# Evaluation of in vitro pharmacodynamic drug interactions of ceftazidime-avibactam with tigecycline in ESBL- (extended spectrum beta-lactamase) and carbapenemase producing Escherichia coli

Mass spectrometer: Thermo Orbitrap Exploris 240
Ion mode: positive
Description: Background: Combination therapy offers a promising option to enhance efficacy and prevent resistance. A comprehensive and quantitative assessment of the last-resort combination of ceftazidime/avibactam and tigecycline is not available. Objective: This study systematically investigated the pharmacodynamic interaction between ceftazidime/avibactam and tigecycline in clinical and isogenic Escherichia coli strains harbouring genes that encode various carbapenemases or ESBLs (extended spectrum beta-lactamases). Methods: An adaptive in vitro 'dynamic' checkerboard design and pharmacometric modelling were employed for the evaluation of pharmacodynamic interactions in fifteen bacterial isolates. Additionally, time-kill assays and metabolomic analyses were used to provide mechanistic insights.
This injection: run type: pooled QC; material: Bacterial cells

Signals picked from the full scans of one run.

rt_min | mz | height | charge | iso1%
4.99 | 158.1174 | 3.9e6 | - | -
4.99 | 492.2124 | 2.6e6 | - | -
4.99 | 626.3974 | 1.3e6 | 1 | 50
4.99 | 374.1471 | 1.3e6 | - | -
4.99 | 154.0861 | 8.3e5 | - | -
4.99 | 293.1605 | 8.1e5 | - | -
4.99 | 373.2556 | 7.8e5 | - | -
4.99 | 265.1424 | 7.1e5 | - | -
4.99 | 608.3645 | 6.3e5 | - | -
5.00 | 380.2176 | 3.2e6 | 1 | 31
5.00 | 133.0994 | 2.7e6 | - | -
5.00 | 409.1844 | 2.5e6 | 1 | 23
5.00 | 336.1915 | 2.4e6 | 1 | 29
5.00 | 591.2804 | 1.4e6 | 1 | 40
5.00 | 378.2020 | 1.1e6 | - | -
5.00 | 418.1737 | 9.1e5 | - | -
5.00 | 367.1049 | 8.0e5 | - | -
5.02 | 132.0990 | 6.9e6 | - | -
5.02 | 254.1519 | 2.6e6 | - | -
5.02 | 72.0806 | 2.5e6 | - | -
5.02 | 87.0933 | 1.4e6 | - | -
5.02 | 235.1520 | 1.2e6 | - | -
5.02 | 557.2961 | 5.8e5 | - | -
5.04 | 132.0983 | 7.0e6 | - | -
5.04 | 200.1643 | 3.9e6 | - | -
5.04 | 195.1126 | 3.1e6 | - | -
5.04 | 598.3226 | 1.6e6 | 1 | 40
5.04 | 414.2343 | 8.9e5 | - | -
5.04 | 321.1555 | 8.9e5 | - | -
5.04 | 277.0848 | 7.5e5 | - | -
5.04 | 657.2910 | 5.8e5 | - | -
5.05 | 255.1582 | 6.1e6 | 1 | 11
5.05 | 633.3594 | 3.2e6 | 1 | 33
5.05 | 624.3816 | 2.6e6 | 1 | 30
5.05 | 132.0813 | 2.2e6 | - | -
5.05 | 580.3332 | 2.1e6 | - | -
5.05 | 132.1077 | 1.6e6 | - | -
5.05 | 230.1861 | 1.6e6 | - | -
5.05 | 160.1079 | 1.5e6 | - | -
5.05 | 63.5406 | 1.0e6 | - | -
5.05 | 725.3381 | 1.0e6 | 1 | 32
5.05 | 599.3752 | 1.0e6 | 1 | 34
5.05 | 393.2104 | 1.0e6 | - | -
5.05 | 734.3167 | 6.5e5 | - | -
5.05 | 673.3907 | 6.5e5 | - | -
5.05 | 510.1416 | 6.0e5 | - | -
5.07 | 86.0990 | 1.2e6 | - | -
5.07 | 86.0999 | 8.8e5 | - | -
5.07 | 88.1119 | 6.7e5 | - | -
5.08 | 133.1079 | 1.3e6 | - | -
5.08 | 582.2947 | 1.2e6 | 1 | 41
5.08 | 254.1072 | 5.6e5 | - | -
5.10 | 254.1678 | 2.8e6 | - | -
5.10 | 132.1230 | 1.5e6 | - | -
5.10 | 281.0985 | 1.1e6 | - | -
5.11 | 371.2395 | 2.7e6 | 1 | 23
5.11 | 372.2319 | 2.3e6 | - | -
5.11 | 390.1689 | 1.8e6 | 1 | 20
5.11 | 302.2071 | 1.6e6 | 1 | 21
5.11 | 330.2019 | 9.4e5 | - | -
5.11 | 664.4135 | 6.7e5 | - | -
5.13 | 74.0599 | 3.3e6 | - | -
5.13 | 372.1762 | 1.5e6 | - | -
5.16 | 90.0548 | 4.3e6 | - | -
5.16 | 322.1757 | 7.9e5 | - | -
5.17 | 428.2500 | 1.5e6 | - | -
5.17 | 397.2554 | 1.4e6 | - | -
5.17 | 458.2283 | 1.1e6 | 1 | 28
5.17 | 257.1857 | 7.5e5 | - | -
5.17 | 598.3915 | 5.8e5 | - | -
5.19 | 265.1115 | 1.0e6 | - | -
5.21 | 129.1021 | 5.0e6 | - | -
5.21 | 69.0697 | 2.0e6 | - | -
5.21 | 646.3914 | 1.5e6 | 1 | 47
5.21 | 117.1021 | 9.1e5 | - | -
5.21 | 579.2987 | 8.9e5 | - | -
5.21 | 166.0880 | 7.0e5 | - | -
5.21 | 577.3701 | 5.8e5 | - | -
5.22 | 240.1454 | 2.9e6 | 1 | 15
5.22 | 440.2499 | 1.4e6 | 1 | 24
5.22 | 277.1676 | 1.3e6 | - | -
5.22 | 181.0970 | 1.3e6 | - | -
5.22 | 84.0806 | 1.3e6 | - | -
5.22 | 625.3369 | 1.0e6 | 1 | 29
5.22 | 299.2326 | 9.8e5 | - | -
5.22 | 708.4279 | 8.7e5 | - | -
5.22 | 132.1230 | 7.3e5 | - | -
5.22 | 607.3807 | 6.0e5 | - | -
5.24 | 686.4224 | 2.6e6 | 1 | 37
5.24 | 342.1455 | 1.9e6 | 1 | 15
5.24 | 259.1438 | 1.9e6 | - | -
5.24 | 635.3756 | 1.5e6 | 1 | 37
5.24 | 548.3107 | 1.4e6 | 1 | 27
5.24 | 649.3912 | 1.0e6 | 1 | 48
5.24 | 433.2419 | 9.0e5 | - | -
5.24 | 526.3060 | 7.1e5 | - | -
5.25 | 595.3265 | 6.5e6 | 1 | 34
5.25 | 358.1194 | 3.6e6 | 1 | 16
5.25 | 217.1368 | 2.5e6 | 1 | 14
5.25 | 639.3196 | 8.0e5 | 1 | 50
5.27 | 593.3650 | 4.1e6 | 1 | 33
5.27 | 245.1317 | 1.7e6 | 1 | 17
5.27 | 547.3266 | 1.6e6 | 1 | 24
5.27 | 664.4018 | 7.8e5 | 1 | 41
5.27 | 398.1684 | 6.1e5 | - | -
5.28 | 534.2949 | 1.6e6 | 1 | 29
5.28 | 361.2160 | 1.2e6 | 1 | 15
5.28 | 256.0966 | 1.1e6 | - | -
5.28 | 545.3110 | 6.8e5 | - | -
5.30 | 481.2653 | 4.3e6 | 1 | 25
5.30 | 525.3025 | 2.4e6 | - | -
5.30 | 227.1389 | 1.7e6 | - | -
5.30 | 637.3581 | 1.1e6 | 1 | 42
5.30 | 366.2021 | 1.0e6 | 1 | 21
5.30 | 519.2212 | 5.9e5 | - | -
5.30 | 458.2063 | 5.9e5 | - | -
5.31 | 449.2156 | 2.3e6 | - | -
5.31 | 588.3595 | 6.3e5 | 1 | 50
5.31 | 396.2104 | 5.7e5 | - | -
5.33 | 69.0697 | 4.6e6 | - | -
5.33 | 382.2446 | 3.9e6 | 1 | 18
5.33 | 213.1232 | 2.9e6 | 1 | 15
5.33 | 132.1220 | 1.1e6 | - | -
5.33 | 625.3910 | 1.0e6 | 1 | 32
5.33 | 218.1515 | 9.6e5 | - | -
5.33 | 562.2898 | 7.5e5 | 1 | 24
5.33 | 587.3754 | 6.0e5 | 1 | 35
5.34 | 70.0650 | 4.4e6 | - | -
5.34 | 429.2704 | 2.3e6 | 1 | 26
5.34 | 144.1017 | 2.1e6 | - | -
5.34 | 84.0807 | 1.2e6 | - | -
5.34 | 356.2177 | 8.5e5 | - | -
5.36 | 293.1129 | 1.2e6 | - | -
5.36 | 412.1841 | 1.1e6 | - | -
5.36 | 171.1491 | 1.0e6 | - | -
5.37 | 424.2075 | 1.7e6 | - | -
5.39 | 534.3494 | 6.3e6 | 1 | 29
5.39 | 115.0865 | 2.1e6 | - | -
5.39 | 610.3073 | 8.5e5 | - | -
5.41 | 211.1440 | 5.9e6 | 1 | 13
5.41 | 638.4229 | 2.4e6 | 1 | 38
5.41 | 601.3911 | 1.4e6 | 1 | 29
5.41 | 691.4225 | 1.2e6 | 1 | 34
5.41 | 199.1076 | 5.9e5 | - | -
5.42 | 546.3490 | 3.8e6 | 1 | 23
5.42 | 132.0984 | 3.6e6 | - | -
5.42 | 178.0861 | 3.1e6 | 1 | 10
5.42 | 577.3370 | 1.0e6 | - | -
5.42 | 86.0853 | 7.2e5 | - | -
5.42 | 618.3234 | 6.5e5 | 1 | 31
5.42 | 559.3806 | 6.3e5 | - | -
5.44 | 479.2971 | 6.9e6 | 1 | 28
5.44 | 209.1032 | 2.8e6 | 1 | 16
5.44 | 629.3857 | 2.4e6 | 1 | 28
5.44 | 229.1675 | 1.3e6 | 1 | 17
5.44 | 257.1605 | 1.1e6 | - | -
5.44 | 350.1473 | 7.9e5 | - | -
5.44 | 642.4174 | 5.8e5 | - | -
5.45 | 340.1839 | 7.3e6 | 1 | 21
5.45 | 69.0697 | 7.2e6 | 1 | 5
5.45 | 657.3784 | 5.0e6 | 1 | 38
5.45 | 173.1283 | 3.2e6 | 1 | 10
5.45 | 673.3523 | 2.9e6 | 1 | 39
5.45 | 182.0922 | 1.7e6 | - | -
5.45 | 421.1601 | 1.0e6 | - | -
5.45 | 114.0912 | 5.9e5 | - | -
5.47 | 92.1101 | 4.6e6 | - | -
5.47 | 197.1283 | 1.4e6 | - | -
5.47 | 667.3681 | 9.5e5 | 1 | 34
5.47 | 319.1992 | 9.0e5 | - | -
5.47 | 87.0933 | 7.4e5 | - | -
5.47 | 297.1554 | 6.7e5 | - | -
5.47 | 603.3706 | 5.6e5 | - | -
5.48 | 164.0704 | 5.2e6 | 1 | 9
5.48 | 378.2019 | 3.5e6 | - | -
5.48 | 116.0816 | 2.9e6 | 1 | 10
5.48 | 453.2105 | 2.7e6 | 1 | 22
5.48 | 566.3211 | 2.2e6 | 1 | 28
5.48 | 384.1584 | 1.9e6 | 1 | 17
5.48 | 300.1914 | 1.4e6 | - | -
5.48 | 677.4065 | 1.4e6 | 1 | 32
5.48 | 437.2366 | 1.3e6 | 1 | 19
5.48 | 228.4166 | 8.7e5 | - | -
5.48 | 457.2631 | 8.5e5 | - | -
5.48 | 132.1079 | 7.4e5 | - | -
5.50 | 612.3588 | 1.4e6 | 1 | 29
5.50 | 284.1715 | 6.6e5 | - | -
5.51 | 233.1605 | 4.0e6 | 1 | 12
5.51 | 156.0420 | 1.8e6 | - | -
5.51 | 634.3435 | 1.2e6 | 1 | 41
5.51 | 221.0919 | 1.1e6 | - | -
5.51 | 640.4018 | 1.1e6 | - | -
5.51 | 596.3755 | 6.7e5 | - | -
5.51 | 537.3388 | 5.6e5 | - | -
5.53 | 209.1283 | 5.2e6 | 1 | 15
5.53 | 227.1519 | 1.3e6 | 1 | 17
5.53 | 226.1472 | 9.4e5 | - | -
5.53 | 226.1608 | 9.1e5 | - | -
5.53 | 417.2608 | 6.0e5 | - | -
5.54 | 394.1970 | 2.0e6 | 1 | 19
5.54 | 585.3596 | 9.1e5 | 1 | 34
5.54 | 330.2021 | 6.8e5 | - | -
5.56 | 70.0650 | 3.4e6 | 1 | 10
5.56 | 343.2336 | 1.2e6 | - | -
5.56 | 588.3020 | 1.0e6 | 1 | 26
5.56 | 159.0762 | 9.8e5 | - | -
5.56 | 511.2504 | 9.5e5 | - | -
5.58 | 69.0697 | 2.6e6 | - | -
5.59 | 490.1849 | 7.4e5 | 1 | 32
5.61 | 444.2125 | 5.9e6 | 1 | 27
5.61 | 575.3213 | 1.5e6 | 1 | 29
5.61 | 373.1601 | 1.0e6 | 1 | 21
5.61 | 669.3597 | 9.6e5 | 1 | 40
5.61 | 118.0833 | 9.2e5 | - | -
5.61 | 322.1758 | 8.4e5 | - | -
5.61 | 274.1872 | 6.5e5 | - | -
5.61 | 603.3491 | 5.8e5 | - | -
5.61 | 295.1519 | 5.7e5 | - | -
5.62 | 212.1392 | 1.7e6 | 1 | 15
5.62 | 738.3696 | 5.6e5 | - | -
5.64 | 596.3393 | 2.3e6 | 1 | 29
5.64 | 182.0810 | 9.7e5 | - | -
5.64 | 589.3224 | 9.4e5 | 1 | 42
5.64 | 344.1926 | 8.1e5 | 1 | 30
5.64 | 86.0948 | 7.6e5 | - | -
5.65 | 644.3310 | 8.0e5 | 1 | 37
5.65 | 296.1622 | 6.5e5 | - | -
5.67 | 521.2599 | 8.1e5 | 1 | 27
5.68 | 408.2124 | 8.7e5 | 1 | 33
5.68 | 257.1467 | 7.2e5 | - | -
5.71 | 227.1024 | 5.2e6 | 1 | 10
5.71 | 120.0806 | 4.3e6 | - | -
5.71 | 452.2498 | 3.9e6 | 1 | 22
5.71 | 488.3185 | 2.4e6 | - | -
5.71 | 358.1606 | 1.2e6 | 1 | 17
5.71 | 255.1582 | 1.0e6 | - | -
5.73 | 119.0831 | 9.1e5 | - | -
5.73 | 118.1035 | 5.8e5 | - | -
5.76 | 150.0581 | 4.3e6 | - | -
5.76 | 216.1358 | 2.9e6 | - | -
5.78 | 377.1850 | 1.2e6 | - | -
5.78 | 379.2054 | 8.4e5 | - | -
5.78 | 454.2656 | 7.7e5 | - | -
5.81 | 314.2183 | 4.4e6 | 1 | 14
5.81 | 546.3491 | 3.9e6 | 1 | 24
5.81 | 431.2972 | 3.0e6 | 1 | 30
5.81 | 120.0653 | 2.2e6 | - | -
5.81 | 577.2971 | 1.4e6 | 1 | 30
5.81 | 329.1492 | 1.3e6 | - | -
5.81 | 215.0973 | 1.2e6 | 1 | 19
5.82 | 319.2053 | 2.2e6 | - | -
5.82 | 74.0599 | 9.4e5 | - | -
5.82 | 370.1735 | 7.8e5 | - | -
5.84 | 237.1232 | 4.7e6 | 1 | 13
5.84 | 441.2339 | 2.2e6 | - | -
5.84 | 169.1333 | 1.7e6 | - | -
5.84 | 592.3329 | 1.1e6 | 1 | 36
5.84 | 320.1635 | 7.8e5 | - | -
5.85 | 356.1579 | 1.6e6 | - | -
5.85 | 228.4172 | 8.8e5 | - | -
5.85 | 329.1341 | 8.8e5 | - | -
5.85 | 76.0755 | 7.7e5 | - | -
5.85 | 253.0945 | 6.4e5 | - | -
5.87 | 70.0637 | 4.6e6 | 1 | 7
5.87 | 340.1838 | 1.2e6 | - | -
5.88 | 141.0657 | 2.6e6 | 1 | 10
5.88 | 215.1824 | 2.2e6 | 1 | 11
5.88 | 588.3592 | 2.0e6 | 1 | 36
5.88 | 447.2233 | 1.1e6 | - | -
5.88 | 603.3704 | 8.0e5 | 1 | 60
5.88 | 215.1237 | 7.6e5 | - | -
5.88 | 403.2548 | 7.4e5 | - | -
5.90 | 374.2282 | 4.7e6 | 1 | 21
5.90 | 500.3073 | 2.6e6 | 1 | 23
5.90 | 72.0806 | 2.4e6 | - | -
5.90 | 288.1914 | 1.7e6 | - | -
5.90 | 348.2026 | 1.2e6 | - | -
5.90 | 611.3753 | 1.0e6 | 1 | 32
5.90 | 500.2231 | 1.0e6 | - | -
5.92 | 429.2702 | 1.9e6 | 1 | 21
5.92 | 574.3436 | 1.5e6 | 1 | 34
5.92 | 502.3230 | 1.5e6 | 1 | 28
5.92 | 472.2844 | 1.3e6 | - | -
5.92 | 512.2708 | 7.4e5 | - | -
5.92 | 427.2547 | 5.7e5 | - | -
5.93 | 76.0755 | 2.3e6 | - | -
5.93 | 566.3181 | 1.7e6 | - | -
5.93 | 182.0810 | 1.5e6 | - | -
5.93 | 136.0756 | 1.2e6 | - | -
5.93 | 352.1864 | 9.5e5 | - | -
5.93 | 559.3443 | 6.9e5 | - | -
5.93 | 435.2002 | 6.3e5 | - | -
5.95 | 488.3073 | 3.5e6 | 1 | 24
5.95 | 495.2808 | 2.6e6 | 1 | 27
5.95 | 302.1496 | 1.5e6 | - | -
5.95 | 617.3857 | 7.9e5 | 1 | 27
5.95 | 147.1208 | 7.6e5 | - | -
5.95 | 554.3173 | 5.6e5 | - | -
5.96 | 274.1759 | 3.0e6 | 1 | 19
5.96 | 397.2442 | 2.2e6 | 1 | 30
5.96 | 157.0969 | 1.1e6 | - | -
5.96 | 333.2214 | 1.0e6 | - | -
5.96 | 144.1017 | 9.4e5 | - | -
5.96 | 273.1555 | 8.6e5 | - | -
5.96 | 217.0969 | 8.1e5 | - | -
5.98 | 61.0104 | 1.2e6 | - | -
5.98 | 630.3157 | 1.0e6 | 1 | 28
5.98 | 344.1448 | 8.4e5 | - | -
5.98 | 213.1597 | 6.8e5 | - | -
5.98 | 114.0912 | 5.9e5 | - | -
5.98 | 497.2597 | 5.7e5 | - | -
5.98 | 623.3420 | 5.6e5 | - | -
5.99 | 357.2128 | 4.2e6 | 1 | 22
5.99 | 131.1177 | 3.6e6 | - | -
5.99 | 150.0538 | 9.3e5 | - | -
5.99 | 681.3838 | 6.9e5 | 1 | 35
6.01 | 578.3209 | 2.6e6 | 1 | 29
6.01 | 358.1605 | 1.7e6 | 1 | 19
6.01 | 543.3130 | 1.5e6 | 1 | 29
6.01 | 248.1076 | 1.5e6 | - | -
6.01 | 643.3474 | 9.7e5 | 1 | 25
6.01 | 706.3789 | 8.1e5 | - | -
6.01 | 603.3161 | 7.1e5 | - | -
6.02 | 201.1232 | 6.3e6 | 1 | 11
6.02 | 699.3403 | 5.8e6 | 1 | 33
6.02 | 173.1283 | 4.9e6 | 1 | 8
6.02 | 150.0539 | 1.4e6 | - | -
6.02 | 74.0599 | 1.1e6 | - | -
6.02 | 355.1609 | 9.7e5 | - | -
6.02 | 61.7781 | 6.4e5 | - | -
6.04 | 156.0719 | 6.4e6 | - | -
6.04 | 721.3221 | 2.5e6 | 1 | 31
6.04 | 471.2919 | 1.8e6 | 1 | 21
6.04 | 248.1105 | 1.3e6 | - | -
6.04 | 376.1536 | 1.1e6 | - | -
6.04 | 566.3002 | 6.9e5 | - | -
6.04 | 150.0328 | 5.8e5 | - | -
6.06 | 552.2513 | 5.9e6 | 1 | 26
6.06 | 372.1560 | 5.5e6 | 1 | 19
6.06 | 511.2868 | 3.0e6 | 1 | 23
6.06 | 737.2962 | 1.0e6 | 1 | 31
6.07 | 655.3143 | 2.8e6 | 1 | 27
6.07 | 677.2960 | 1.9e6 | 1 | 34
6.07 | 575.3213 | 1.7e6 | 1 | 36
6.07 | 129.1021 | 1.0e6 | - | -
6.07 | 628.2999 | 8.8e5 | - | -
6.07 | 401.1849 | 5.7e5 | - | -
6.09 | 520.2792 | 5.0e6 | 1 | 26
6.09 | 61.0105 | 2.8e6 | - | -
6.09 | 328.1298 | 2.3e6 | - | -
6.09 | 532.2792 | 2.2e6 | 1 | 21
6.09 | 611.2880 | 1.0e6 | - | -
6.09 | 445.2652 | 5.8e5 | - | -
6.10 | 591.3161 | 6.6e6 | 1 | 25
6.10 | 471.2808 | 4.7e6 | - | -
6.10 | 344.1037 | 4.2e6 | 1 | 18
6.10 | 102.0548 | 4.2e6 | - | -
6.10 | 378.2020 | 3.6e6 | 1 | 21
6.10 | 151.0575 | 2.1e6 | - | -
6.10 | 138.0484 | 1.8e6 | - | -
6.10 | 138.0548 | 1.7e6 | - | -
6.10 | 286.1633 | 1.7e6 | - | -
6.10 | 657.3242 | 1.4e6 | 1 | 33
6.10 | 87.0261 | 1.1e6 | - | -
6.10 | 531.2951 | 1.1e6 | 1 | 40
6.10 | 109.0631 | 9.8e5 | - | -
6.10 | 613.2978 | 9.7e5 | 1 | 24
6.10 | 663.3702 | 7.8e5 | - | -
6.10 | 218.1207 | 7.1e5 | - | -
6.10 | 158.0677 | 5.9e5 | - | -
6.10 | 483.2919 | 5.8e5 | - | -
6.12 | 330.2019 | 4.2e6 | 1 | 18
6.12 | 251.1136 | 1.4e6 | 1 | 17
6.12 | 151.0551 | 1.2e6 | - | -
6.12 | 316.1975 | 9.8e5 | - | -
6.12 | 615.3700 | 7.7e5 | - | -
6.12 | 150.0835 | 7.6e5 | - | -
6.12 | 155.0686 | 6.5e5 | - | -
6.12 | 226.0821 | 6.4e5 | - | -
6.13 | 308.1577 | 5.9e6 | 1 | 14
6.13 | 470.2968 | 3.0e6 | 1 | 30
6.13 | 211.1439 | 2.9e6 | 1 | 12
6.13 | 150.0619 | 2.9e6 | 1 | 14
6.13 | 593.3258 | 2.7e6 | 1 | 30
6.13 | 287.1732 | 2.7e6 | - | -
6.13 | 150.0542 | 2.1e6 | - | -
6.13 | 183.1490 | 2.0e6 | - | -
6.13 | 150.0550 | 1.9e6 | - | -
6.13 | 667.3770 | 1.3e6 | 1 | 30
6.13 | 197.1282 | 1.2e6 | - | -
6.13 | 400.1862 | 1.1e6 | - | -
6.13 | 519.2553 | 1.1e6 | 1 | 23
6.13 | 505.2763 | 9.2e5 | - | -
6.13 | 481.2054 | 7.6e5 | - | -
6.13 | 609.2999 | 7.2e5 | - | -
6.13 | 71.5444 | 6.4e5 | - | -
6.13 | 134.0310 | 5.9e5 | - | -
6.15 | 348.2027 | 7.5e6 | 1 | 18
6.15 | 400.2187 | 2.9e6 | - | -
6.15 | 491.2500 | 2.9e6 | 1 | 25
